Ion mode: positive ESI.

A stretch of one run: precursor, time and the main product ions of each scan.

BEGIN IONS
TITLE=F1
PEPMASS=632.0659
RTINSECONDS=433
89.0609 10
133.0849 9
144.0779 4
166.0912 6
177.1127 9
188.1039 5
210.1193 2
221.1436 2
232.1270 3
244.1303 2
254.1406 4
257.8169 2
289.1609 2
313.3087 2
322.2411 3
325.2672 7
326.2760 6
333.1852 2
366.2710 3
377.2177 2
421.2403 2
624.7250 2
625.0618 3
628.4136 3
628.9087 6
629.0888 3
629.4073 5
629.4696 2
629.9033 2
630.0585 4
630.4080 17
632.0587 100
END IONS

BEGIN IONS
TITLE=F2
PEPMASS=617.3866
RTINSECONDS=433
89.0603 4
133.0856 7
144.0769 3
166.0871 2
177.1111 5
188.1051 3
210.1164 3
221.1382 2
227.9292 2
228.9154 2
232.1293 2
246.9206 3
247.9358 2
254.1410 3
265.1418 3
289.9442 2
309.9523 2
311.9471 2
331.9553 4
349.9686 2
351.9560 3
393.9685 3
413.9706 2
415.9694 2
455.9856 3
475.9946 5
477.9872 4
540.0069 8
558.0137 4
610.0532 4
610.3882 3
614.4200 2
615.3792 5
615.4315 4
615.7245 12
617.3833 100
END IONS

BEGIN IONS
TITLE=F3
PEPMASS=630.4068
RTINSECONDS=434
89.0604 11
133.0853 13
141.1646 5
144.0776 5
166.0888 14
177.1141 10
188.1008 7
210.1171 5
235.7931 4
254.1416 10
309.1732 8
324.1815 7
325.2711 100
326.2755 31
333.1858 5
334.1747 4
410.3156 4
441.3433 5
608.7276 5
625.0679 7
626.8911 4
627.0467 4
627.3607 5
627.4091 6
627.8821 4
628.3629 6
628.4081 23
628.4685 6
628.5063 8
628.9051 10
630.4050 28
END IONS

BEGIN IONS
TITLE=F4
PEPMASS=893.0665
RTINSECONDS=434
80.0550 1
87.0425 1
89.0608 2
117.0931 1
127.1521 1
133.0869 4
144.0744 1
175.0937 1
177.1110 3
184.0751 1
221.1400 1
265.1617 1
283.2607 9
284.2688 2
289.1603 2
369.2832 1
418.3397 2
421.2486 1
435.2224 1
471.3436 1
625.5109 1
860.0583 1
874.5967 1
881.5849 1
882.0634 1
889.5602 4
890.0872 16
890.5884 21
890.7128 1
891.0270 1
891.0895 11
891.5073 1
893.0651 100
END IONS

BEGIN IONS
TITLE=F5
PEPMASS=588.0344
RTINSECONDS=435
89.0604 6
133.0846 10
144.0751 5
146.0928 1
155.0996 2
166.0901 6
177.1140 6
188.1032 4
199.1224 2
210.1135 3
221.1393 3
232.1305 3
254.1428 2
265.1642 1
276.1548 2
322.2412 2
333.1864 2
344.2545 2
421.2407 1
580.7059 3
581.0406 1
584.3814 2
584.8831 3
585.3839 4
585.4248 1
586.0284 4
586.3749 9
588.0316 100
END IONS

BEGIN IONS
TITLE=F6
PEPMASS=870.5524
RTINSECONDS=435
89.0586 1
113.1336 1
117.0928 1
133.0855 3
166.0881 1
177.1134 2
283.2629 10
284.2670 1
331.1727 1
369.3034 1
377.2153 1
415.3409 1
424.3533 1
446.3357 6
447.3342 2
456.3332 1
507.4084 1
567.3164 1
607.4773 1
775.5545 1
837.5418 1
859.5605 1
860.0699 1
866.5698 1
866.8564 1
867.1884 1
867.5518 2
867.5980 3
868.0706 14
868.3412 1
868.5770 19
870.5510 100
END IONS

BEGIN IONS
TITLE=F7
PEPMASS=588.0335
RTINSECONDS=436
89.0607 4
133.0845 6
144.0773 2
166.0885 2
177.1124 3
188.1059 4
221.1353 3
232.1287 4
254.1415 3
265.1442 2
298.1714 2
309.1714 3
323.8412 2
333.1907 2
344.2527 2
375.2008 2
377.2115 2
505.9563 2
525.2815 2
580.7002 2
581.0368 3
585.3868 3
585.4307 3
586.0355 5
586.3816 11
588.0325 100
END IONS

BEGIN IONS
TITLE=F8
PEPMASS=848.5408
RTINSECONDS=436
89.0592 3
130.0992 1
133.0826 2
158.0929 1
166.0887 1
175.0881 1
177.1097 2
221.1353 1
243.1589 1
283.2617 10
284.2676 2
311.2977 1
331.1720 1
357.3342 1
377.2163 1
424.3533 3
425.3586 1
446.3326 1
551.2985 1
595.3367 1
815.5453 1
829.5855 1
837.5474 1
838.0331 1
844.5216 1
845.0805 1
845.5648 1
846.0585 16
846.5624 19
846.7051 1
848.5377 100
END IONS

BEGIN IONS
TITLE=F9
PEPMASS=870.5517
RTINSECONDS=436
117.0916 2
133.0848 5
144.0790 2
175.0980 1
177.1096 1
232.1277 2
277.2185 2
283.2652 11
284.2760 1
299.2455 1
311.2798 1
421.2375 1
424.3506 2
425.3524 1
443.3378 1
446.2864 2
446.3362 15
447.3345 5
448.3442 2
607.4819 1
789.4418 1
807.9613 1
833.4755 2
837.5491 2
838.0470 2
838.5646 1
849.0256 1
860.0360 1
866.5230 3
866.8834 1
867.4023 1
867.5925 11
868.0801 17
868.5745 21
868.8725 1
870.5529 100
END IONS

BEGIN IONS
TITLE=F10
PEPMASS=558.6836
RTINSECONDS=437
80.0549 2
85.1012 3
89.0587 4
133.0853 5
144.0770 3
146.0915 3
166.0899 5
177.1130 5
188.1033 3
210.1146 2
221.1201 2
221.1422 3
232.1285 3
254.1448 2
265.1477 2
344.2546 2
377.2108 2
551.3522 4
551.6879 2
556.6743 6
557.0178 5
558.6810 100
END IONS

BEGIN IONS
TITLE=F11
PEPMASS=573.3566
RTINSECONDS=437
89.0593 8
133.0857 8
144.0756 4
166.0908 3
177.1104 6
188.1021 8
210.1126 3
221.1398 2
232.1318 3
235.7913 2
265.1691 2
279.8182 2
313.3082 2
325.2150 2
344.2563 3
377.2094 4
465.2608 2
566.0255 4
566.3697 5
566.7010 3
567.0325 2
569.3191 3
570.3714 2
571.3604 3
571.6887 6
573.3552 100
END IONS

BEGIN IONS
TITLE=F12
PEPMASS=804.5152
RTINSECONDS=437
85.1009 1
87.0443 1
89.0599 2
117.0901 1
133.0855 3
177.1120 2
184.0715 2
199.1244 1
221.1382 2
243.1514 1
265.1640 1
283.2625 7
284.2685 1
311.2943 1
551.3027 1
785.5676 1
793.5211 1
794.0232 1
794.5242 1
801.5140 1
802.0331 19
802.5387 20
804.5125 100
END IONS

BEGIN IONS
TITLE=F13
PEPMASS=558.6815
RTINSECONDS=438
89.0596 7
133.0838 4
144.0752 3
166.0953 6
177.1147 2
188.1007 3
210.1151 5
221.1147 2
221.1412 2
232.1302 2
235.7966 2
265.1372 2
279.8195 2
300.2270 2
309.2767 2
310.3156 2
322.2435 2
476.9330 2
551.3615 2
556.4151 2
556.6815 6
557.0331 4
558.6813 100
END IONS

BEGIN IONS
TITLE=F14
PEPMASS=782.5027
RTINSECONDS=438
87.0439 1
89.0603 3
117.0907 1
133.0852 3
155.0989 1
177.1124 3
199.1274 1
221.1383 2
243.1480 1
265.1646 1
283.2626 4
284.2666 1
313.3081 1
353.2168 1
749.9941 1
771.5144 1
772.0107 2
772.5095 1
778.4969 1
779.4921 3
779.5428 3
780.0206 19
780.5239 18
782.4993 100
END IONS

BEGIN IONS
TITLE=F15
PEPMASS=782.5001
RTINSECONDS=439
89.0587 2
117.0917 1
133.0852 2
144.0764 1
177.1128 2
221.1330 2
283.2639 1
313.3093 1
333.1865 1
366.2665 1
377.2165 1
383.2806 1
391.2872 1
419.3228 1
701.3926 1
749.4952 2
750.0022 1
771.5120 1
772.0029 1
772.5032 1
778.4722 1
778.5519 1
778.8040 1
779.4942 2
779.5497 8
780.0223 15
780.5247 15
782.4998 100
END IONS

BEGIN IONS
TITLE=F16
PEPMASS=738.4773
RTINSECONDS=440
89.0607 2
117.0902 1
131.0772 1
133.0859 3
144.0779 1
177.1136 2
188.1036 1
221.1383 2
243.1548 1
265.1672 1
283.2643 1
313.3134 1
727.4882 1
727.9788 1
735.4695 2
735.5225 5
735.9967 13
736.4984 12
738.4741 100
END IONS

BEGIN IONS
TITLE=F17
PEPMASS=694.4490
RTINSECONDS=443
85.1018 1
87.0430 1
89.0598 3
133.0853 2
144.0746 1
166.0902 1
177.1101 2
188.1036 1
221.1405 2
243.1511 1
265.1654 1
283.2639 1
377.2148 1
683.4604 2
683.9585 1
684.4649 1
691.4968 4
691.9716 12
692.4737 11
694.4479 100
END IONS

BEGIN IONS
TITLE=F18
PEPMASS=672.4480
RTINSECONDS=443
85.1005 9
89.0606 62
117.0917 8
124.0825 7
133.0855 68
155.0990 24
177.1124 62
188.1031 7
199.1231 11
221.1385 29
222.1423 6
232.1290 6
243.1510 22
265.1602 12
283.2643 38
284.2683 7
287.1775 14
309.1888 6
313.3112 16
333.2606 6
357.3359 8
560.3401 11
560.8401 9
609.4728 8
653.4784 6
661.4449 22
661.9410 20
662.4457 11
669.4241 9
669.9548 100
670.4581 91
END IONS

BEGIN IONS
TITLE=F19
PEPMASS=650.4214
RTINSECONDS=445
89.0607 3
117.0903 1
133.0875 2
144.0769 1
166.0891 1
177.1122 2
184.0725 2
188.1047 1
199.1262 1
210.1192 1
221.1373 1
232.1295 1
254.1390 1
265.1656 1
298.1717 1
322.2429 1
333.1883 1
366.2665 1
377.2168 1
527.8031 1
617.4172 1
639.4308 2
639.9302 1
640.4376 1
647.4085 1
647.4691 1
647.9439 8
648.4487 7
650.4222 100
END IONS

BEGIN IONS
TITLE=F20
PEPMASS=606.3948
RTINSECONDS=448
89.0597 4
133.0852 2
144.0776 1
177.1106 2
188.1040 1
199.1251 1
210.1177 1
221.1370 1
232.1285 2
254.1431 1
265.1671 1
309.2769 1
320.1807 1
322.2396 1
344.2540 1
357.3355 1
377.2145 1
421.2419 1
483.2773 1
483.7816 1
573.3932 1
573.8981 1
595.4064 2
595.9050 3
596.4069 1
603.3908 1
603.4335 1
603.9172 6
604.4209 5
606.3950 100
END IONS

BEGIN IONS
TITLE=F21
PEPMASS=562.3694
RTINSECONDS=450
89.0602 2
133.0851 3
144.0779 1
166.0918 1
177.1134 2
188.1033 1
210.1137 1
221.1360 1
232.1279 1
254.1424 1
276.1578 1
298.1658 1
439.2551 1
439.7571 1
529.3660 1
551.3779 3
551.8781 3
552.3801 1
559.3627 1
559.8896 4
560.3934 3
562.3689 100
END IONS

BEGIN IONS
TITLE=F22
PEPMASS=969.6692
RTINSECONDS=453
965.7143 3
966.7131 1
969.6690 100
END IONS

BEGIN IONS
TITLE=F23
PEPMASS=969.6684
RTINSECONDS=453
89.0602 1
965.7202 2
966.7122 1
967.6495 1
969.6689 100
END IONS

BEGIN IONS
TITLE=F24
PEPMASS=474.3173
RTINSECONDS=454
85.1036 1
89.0597 4
124.0814 2
133.0868 1
144.0774 2
149.1290 1
155.0988 1
164.1039 1
166.0894 1
177.1138 1
191.1827 1
210.1202 1
221.1385 1
232.1342 1
243.1358 1
283.2656 1
300.2094 1
309.2772 3
310.2766 1
322.7390 1
327.2014 1
351.1977 2
351.7007 1
426.3824 1
455.3389 1
457.3712 1
463.3295 1
463.8235 1
471.3167 1
471.3589 1
471.8167 2
472.3790 1
472.4354 1
474.3159 100
END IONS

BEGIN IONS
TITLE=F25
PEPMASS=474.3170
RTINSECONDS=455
85.1036 1
89.0611 2
133.0826 2
135.1167 1
166.0939 1
171.1151 1
177.1125 5
178.1194 2
188.1099 1
191.1531 1
194.1071 1
210.1157 1
221.1354 1
232.2135 1
239.1840 1
265.1758 1
309.2809 3
311.2913 1
351.1974 3
406.8934 1
439.3583 1
453.3423 1
455.3462 1
455.3795 1
457.3551 1
459.3118 1
459.3335 1
463.7849 1
471.3071 1
471.3553 2
472.2923 1
472.3828 1
472.4266 2
474.3172 100
END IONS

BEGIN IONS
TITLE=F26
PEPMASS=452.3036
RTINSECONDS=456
81.0303 1
87.0361 1
89.0584 1
97.1049 1
133.0867 2
146.0950 1
155.0999 4
157.1056 1
167.0924 1
177.1125 4
187.1077 1
204.1858 1
213.1310 1
217.1608 1
219.1388 1
223.1674 1
225.2547 1
227.1468 1
232.1306 2
282.2821 1
287.1760 1
310.3074 1
333.1945 1
355.3379 1
411.3997 1
441.3123 1
449.2945 3
449.8044 1
450.2959 1
450.3408 2
452.3041 100
END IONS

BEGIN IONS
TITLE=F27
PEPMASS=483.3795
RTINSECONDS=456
85.1018 1
97.1004 4
99.1170 1
121.1026 1
124.1217 1
125.0958 1
143.1062 1
144.0793 2
146.0923 1
159.0721 1
171.0991 1
193.1211 1
198.1442 1
203.0541 1
210.1135 1
217.1329 1
225.1588 1
227.1310 1
228.1035 1
239.2297 2
240.2393 2
243.1573 1
255.2142 1
279.1965 2
282.2763 2
283.2607 1
439.3156 1
464.3774 1
465.3505 1
467.3693 3
480.4141 1
481.1310 2
481.3543 37
481.4265 2
481.8212 2
483.3783 100
END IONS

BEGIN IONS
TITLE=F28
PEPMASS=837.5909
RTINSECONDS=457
833.6362 1
837.5908 100
END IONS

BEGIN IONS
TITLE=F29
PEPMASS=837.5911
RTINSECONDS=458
89.0620 1
184.0723 1
833.6331 1
834.6234 1
835.5261 1
835.5577 1
837.5906 100
END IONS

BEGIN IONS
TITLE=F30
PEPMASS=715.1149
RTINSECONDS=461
85.0994 3
89.0627 6
177.1130 4
210.1190 3
232.1254 2
254.1399 3
263.1687 2
265.1566 4
298.1658 2
419.2285 2
421.2128 2
483.3712 2
503.3731 2
677.4283 2
700.1054 2
706.4921 2
707.4506 3
707.4758 4
707.7847 2
711.5509 3
712.1391 2
712.5167 4
713.1242 17
713.4603 20
713.5566 2
713.6143 2
715.1127 100
END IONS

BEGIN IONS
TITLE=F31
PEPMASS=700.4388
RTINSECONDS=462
85.1011 4
89.0607 7
115.0732 2
133.0849 5
144.0782 3
166.0880 2
177.1094 4
279.8185 3
287.1492 2
323.8465 2
333.1873 2
349.2397 2
407.9325 2
421.2441 2
639.5005 4
640.5116 2
678.4400 2
683.5015 2
684.5565 2
685.4365 2
685.7621 2
691.8043 2
692.7695 2
693.1162 2
693.4465 2
697.4729 5
698.1095 2
698.4550 16
698.5410 3
698.7819 22
700.4387 100
END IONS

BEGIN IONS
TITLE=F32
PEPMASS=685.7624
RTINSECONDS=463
80.0566 1
89.0599 4
97.1023 3
133.0873 4
166.0902 2
177.1109 5
188.1020 2
210.1168 2
221.1434 2
232.1275 3
254.1414 2
265.1644 2
276.1494 1
314.2461 2
333.1961 2
336.2615 2
339.1898 1
358.2643 1
421.2393 2
670.7548 2
671.0930 2
678.1004 4
678.4283 3
678.7516 2
683.4557 4
683.5203 4
683.7758 12
684.1063 16
685.7617 100
END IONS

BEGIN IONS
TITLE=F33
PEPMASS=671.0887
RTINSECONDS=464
85.1023 2
89.0586 4
133.0852 3
144.0760 1
155.0999 2
177.1112 3
188.1058 2
210.1146 2
221.1349 4
232.1275 2
309.1650 2
314.2462 3
358.2786 2
377.2094 1
402.2933 1
487.3559 1
553.3786 1
663.4296 2
663.7739 2
669.0992 14
669.4407 13
671.0864 100
END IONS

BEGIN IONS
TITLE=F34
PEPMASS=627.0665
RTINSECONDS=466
80.0550 1
89.0602 6
133.0868 9
144.0775 2
166.0927 2
177.1119 4
188.1040 3
199.1278 1
210.1164 3
221.1391 3
232.1302 2
254.1457 2
265.1575 2
276.1548 1
279.8206 1
283.2637 1
298.1729 1
309.1725 2
336.2558 1
358.2669 2
380.2823 1
439.3510 2
619.4026 2
619.7308 2
624.0352 6
625.0708 10
625.4137 6
627.0615 100
END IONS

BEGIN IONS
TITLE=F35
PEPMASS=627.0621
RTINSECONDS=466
89.0601 6
133.0849 4
144.0754 3
166.0903 2
177.1116 3
210.1185 1
221.1390 2
232.1281 2
254.1411 3
279.8176 2
309.1761 1
333.1917 1
349.2405 1
358.2728 2
377.2146 1
380.2816 1
535.3020 1
613.3295 1
619.3969 2
619.7310 2
620.0703 2
623.0253 1
624.0332 8
624.7237 2
625.0725 10
625.4078 10
627.0614 100
END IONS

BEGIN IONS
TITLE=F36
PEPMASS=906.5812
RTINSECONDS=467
89.0607 2
117.0907 1
133.0868 2
144.0784 2
177.1124 2
199.1265 1
309.1964 1
311.2957 1
333.1859 1
341.3513 1
471.3353 1
873.5764 1
874.0740 1
874.5715 1
896.0960 1
896.5945 1
902.6272 1
903.6047 1
903.6870 1
904.1057 14
904.6062 13
904.7074 1
906.5794 100
END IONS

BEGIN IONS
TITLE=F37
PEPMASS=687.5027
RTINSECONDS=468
89.0610 1
244.1626 1
273.1876 1
447.2909 1
679.4673 1
684.4787 1
685.4371 1
685.4910 3
685.7647 1
687.5024 100
END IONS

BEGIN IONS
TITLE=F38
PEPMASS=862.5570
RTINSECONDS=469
89.0597 2
113.0615 1
117.0940 1
133.0856 2
144.0753 1
177.1107 1
199.1278 1
221.1429 1
243.1543 1
265.1628 1
309.1928 1
311.2947 1
312.2987 1
341.3415 1
829.5422 1
852.0593 1
852.5720 1
858.6344 1
859.1156 1
859.5520 1
859.9246 1
860.0742 12
860.5758 12
862.5549 100
END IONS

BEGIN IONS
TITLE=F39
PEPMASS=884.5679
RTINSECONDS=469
133.0853 1
184.0799 1
851.5693 2
852.0611 2
852.5675 3
879.5958 3
880.6055 66
881.6063 27
882.0892 17
882.5970 18
884.5682 100
END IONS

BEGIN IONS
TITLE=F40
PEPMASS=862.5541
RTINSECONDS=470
89.0596 2
133.0856 2
144.0750 1
177.1113 2
210.1194 1
221.1362 1
265.1622 1
309.1982 1
311.2947 5
312.2979 3
313.3031 1
333.1938 1
397.3325 1
829.5486 3
830.0538 2
830.5583 1
833.4686 1
852.5590 1
858.6074 1
859.5518 1
859.5969 1
860.0753 15
860.5797 14
860.9559 1
862.5551 100
END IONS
